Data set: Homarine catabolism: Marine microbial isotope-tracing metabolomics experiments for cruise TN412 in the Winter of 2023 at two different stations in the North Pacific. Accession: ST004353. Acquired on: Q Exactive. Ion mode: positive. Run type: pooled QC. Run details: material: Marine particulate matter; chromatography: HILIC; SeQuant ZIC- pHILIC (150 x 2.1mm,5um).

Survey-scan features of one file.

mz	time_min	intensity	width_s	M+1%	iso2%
402.016	1.20	5.4e4	22	-	-
102.975	1.20	4.7e4	21	-	-
484.898	1.22	5.5e4	11	-	-
190.107	1.22	5.3e4	17	-	-
160.133	1.22	5.1e4	8	-	-
539.848	1.22	4.8e4	6	-	-
603.820	1.22	3.9e4	6	-	-
596.328	1.23	6.2e4	13	-	-
826.736	1.25	4.8e4	5	-	-
142.123	1.25	4.6e4	15	-	-
82.066	1.25	4.6e4	8	-	-
285.200	1.25	4.5e4	26	-	-
581.838	1.26	7.3e4	17	-	-
128.876	1.26	5.1e4	22	-	-
188.942	1.26	4.0e4	11	-	-
573.252	1.28	1.7e5	12	-	-
106.087	1.28	6.8e4	31	-	-
82.538	1.28	6.5e4	69	-	-
216.096	1.28	3.5e4	5	-	-
117.066	1.28	3.4e4	11	-	-
460.270	1.29	2.6e5	17	-	-
101.108	1.29	3.6e4	12	-	-
84.056	1.31	8.5e4	33	-	-
77.039	1.31	6.2e4	14	-	-
235.081	1.31	3.2e4	8	-	-
485.359	1.32	1.2e5	10	35	-
213.931	1.32	4.6e4	37	-	-
522.295	1.32	4.0e4	8	-	-
129.031	1.34	1.0e5	13	-	-
212.074	1.34	8.3e4	22	-	-
415.211	1.34	7.3e4	24	-	-
286.213	1.34	5.9e4	6	-	-
244.186	1.34	5.8e4	16	-	-
365.104	1.34	4.9e4	17	-	-
764.739	1.34	4.6e4	4	-	-
461.273	1.35	9.6e4	11	-	-
112.175	1.35	8.3e4	18	-	-
442.338	1.35	7.9e4	16	-	-
112.051	1.35	6.9e4	21	-	-
853.794	1.35	5.6e4	18	-	-
210.058	1.35	4.4e4	11	-	-
407.150	1.35	3.7e4	6	-	-
514.286	1.37	2.3e5	22	-	-
293.191	1.37	1.7e5	15	-	-
372.275	1.37	1.6e5	19	-	-
334.944	1.37	1.2e5	29	-	-
445.234	1.37	1.0e5	6	-	-
409.162	1.37	7.1e4	23	-	-
519.241	1.37	6.9e4	14	-	-
128.878	1.37	5.9e4	18	-	-
112.049	1.37	4.9e4	20	-	-
695.849	1.37	3.9e4	7	-	-
384.296	1.38	9.8e4	19	-	-
397.147	1.38	7.2e4	6	-	-
406.295	1.38	7.0e4	14	-	-
416.228	1.38	6.8e4	11	-	-
135.102	1.38	5.2e4	15	-	-
370.295	1.40	2.4e5	20	29	-
362.269	1.40	8.0e4	14	-	-
364.197	1.40	5.6e4	20	-	-
789.821	1.40	5.5e4	14	-	-
403.886	1.40	5.2e4	5	-	-
408.223	1.40	5.2e4	21	-	-
89.072	1.40	3.5e4	9	-	-
382.130	1.40	3.4e4	7	-	-
95.044	1.41	5.2e4	14	-	-
404.279	1.41	3.4e4	10	-	-
354.285	1.43	1.0e5	9	-	-
844.776	1.43	3.8e4	10	-	-
91.055	1.44	2.7e5	339	-	-
325.126	1.44	2.6e5	16	20	-
269.211	1.44	1.4e5	15	-	-
103.087	1.44	1.2e5	6	-	-
277.180	1.44	7.8e4	18	-	-
341.211	1.44	5.3e4	6	-	-
295.190	1.44	4.4e4	9	-	-
804.756	1.44	4.3e4	9	-	-
112.025	1.44	3.4e4	14	-	-
380.280	1.46	2.9e5	16	25	-
251.201	1.46	2.1e5	12	-	-
336.253	1.46	1.2e5	12	-	-
376.249	1.46	9.7e4	12	-	-
313.177	1.46	9.4e4	10	-	-
405.211	1.46	7.9e4	19	-	-
301.216	1.46	7.6e4	4	-	-
338.269	1.46	6.7e4	11	-	-
389.251	1.46	5.4e4	8	-	-
147.959	1.46	4.8e4	22	-	-
347.219	1.46	4.7e4	7	-	-
297.206	1.46	4.6e4	13	-	-
382.296	1.46	4.4e4	8	-	-
340.285	1.46	4.1e4	8	-	-
315.196	1.47	2.5e5	13	-	-
348.202	1.47	2.4e5	15	-	-
259.148	1.47	2.1e5	14	-	-
312.253	1.47	2.0e5	10	-	-
394.259	1.47	1.8e5	16	26	-
310.238	1.47	1.7e5	9	-	-
267.196	1.47	1.5e5	12	-	-
384.311	1.47	1.4e5	14	-	-
273.185	1.47	1.3e5	10	-	-
392.192	1.47	1.2e5	22	-	-
275.201	1.47	1.2e5	12	-	-
342.264	1.47	8.3e4	11	-	-
144.927	1.47	7.4e4	50	-	-
515.289	1.47	6.8e4	19	-	-
335.159	1.47	5.2e4	7	-	-
319.227	1.47	3.9e4	5	-	-
379.147	1.47	3.9e4	7	-	-
263.164	1.49	2.9e5	11	21	-
378.264	1.49	2.2e5	16	31	-
325.238	1.49	1.8e5	23	-	-
317.211	1.49	1.6e5	16	-	-
309.227	1.49	1.5e5	18	-	-
357.204	1.49	1.5e5	14	32	-
352.248	1.49	1.5e5	12	-	-
308.222	1.49	1.4e5	10	-	-
396.275	1.49	1.4e5	15	-	-
321.243	1.49	1.3e5	14	-	-
344.243	1.49	1.3e5	12	-	-
258.054	1.49	1.1e5	17	-	-
105.070	1.49	9.3e4	15	-	-
289.179	1.49	8.4e4	13	-	-
355.188	1.49	7.3e4	15	-	-
335.221	1.49	6.2e4	15	-	-
129.334	1.49	6.1e4	9	-	-
334.238	1.49	5.7e4	10	-	-
705.839	1.49	5.5e4	10	-	-
358.295	1.49	5.0e4	11	-	-
359.220	1.49	4.0e4	10	-	-
353.170	1.49	3.8e4	11	-	-
380.243	1.49	3.4e4	8	-	-
354.264	1.50	1.2e5	13	-	-
291.194	1.50	1.1e5	14	-	-
330.264	1.50	8.7e4	14	-	-
101.060	1.50	5.8e4	17	-	-
277.216	1.50	4.5e4	7	-	-
404.207	1.52	3.0e5	23	-	-
333.206	1.52	2.1e5	17	26	-
265.180	1.52	1.4e5	10	-	-
299.201	1.52	1.2e5	14	-	-
249.185	1.52	1.2e5	15	-	-
379.186	1.52	1.0e5	14	-	-
402.016	1.52	7.4e4	12	-	-
586.307	1.52	7.1e4	16	-	-
329.173	1.52	7.1e4	10	-	-
326.254	1.52	7.0e4	16	-	-
139.112	1.52	6.5e4	19	-	-
116.017	1.52	6.3e4	44	-	-
324.238	1.52	6.1e4	15	-	-
215.077	1.52	5.8e4	88	-	-
318.300	1.52	5.7e4	22	-	-
316.200	1.52	5.6e4	14	-	-
191.128	1.52	5.3e4	14	-	-
353.936	1.52	5.2e4	27	-	-
104.009	1.52	4.9e4	59	-	-
89.080	1.52	4.8e4	27	-	-
191.164	1.52	4.8e4	4	-	-
303.232	1.52	4.2e4	6	-	-
94.546	1.52	3.3e4	7	-	-
331.190	1.53	1.3e5	16	-	-
331.209	1.53	1.3e5	17	-	-
158.154	1.53	1.1e5	13	-	-
392.243	1.53	8.4e4	13	-	-
358.259	1.53	7.1e4	9	-	-
285.146	1.53	6.2e4	10	-	-
89.108	1.53	5.1e4	12	-	-
227.202	1.53	3.9e4	15	-	-
424.850	1.53	3.7e4	5	-	-
368.243	1.55	8.5e4	14	-	-
287.163	1.55	6.3e4	14	-	-
165.114	1.55	5.4e4	29	-	-
249.149	1.55	5.2e4	12	-	-
84.064	1.55	4.6e4	9	-	-
400.306	1.55	4.5e4	10	-	-
296.243	1.55	4.3e4	9	-	-
318.215	1.55	4.1e4	12	-	-
97.089	1.55	3.4e4	6	-	-
287.149	1.56	9.4e4	10	-	-
245.154	1.56	7.6e4	14	-	-
371.183	1.56	5.8e4	22	-	-
395.181	1.56	4.6e4	11	-	-
288.217	1.56	3.9e4	14	-	-
192.138	1.56	3.7e4	5	-	-
115.055	1.56	3.4e4	5	-	-
337.237	1.58	7.9e4	18	-	-
342.228	1.58	6.1e4	19	-	-
384.238	1.58	5.2e4	22	-	-
123.081	1.58	5.1e4	8	-	-
372.302	1.58	4.9e4	7	-	-
305.174	1.58	4.4e4	11	-	-
322.186	1.58	4.1e4	9	-	-
425.860	1.58	3.8e4	6	-	-
350.217	1.59	2.9e5	11	-	-
98.985	1.59	2.0e5	7	-	-
410.202	1.59	1.2e5	8	-	-
279.159	1.59	9.8e4	7	-	-
300.217	1.59	9.4e4	11	-	-
370.259	1.59	6.9e4	22	-	-
115.076	1.59	6.3e4	19	-	-
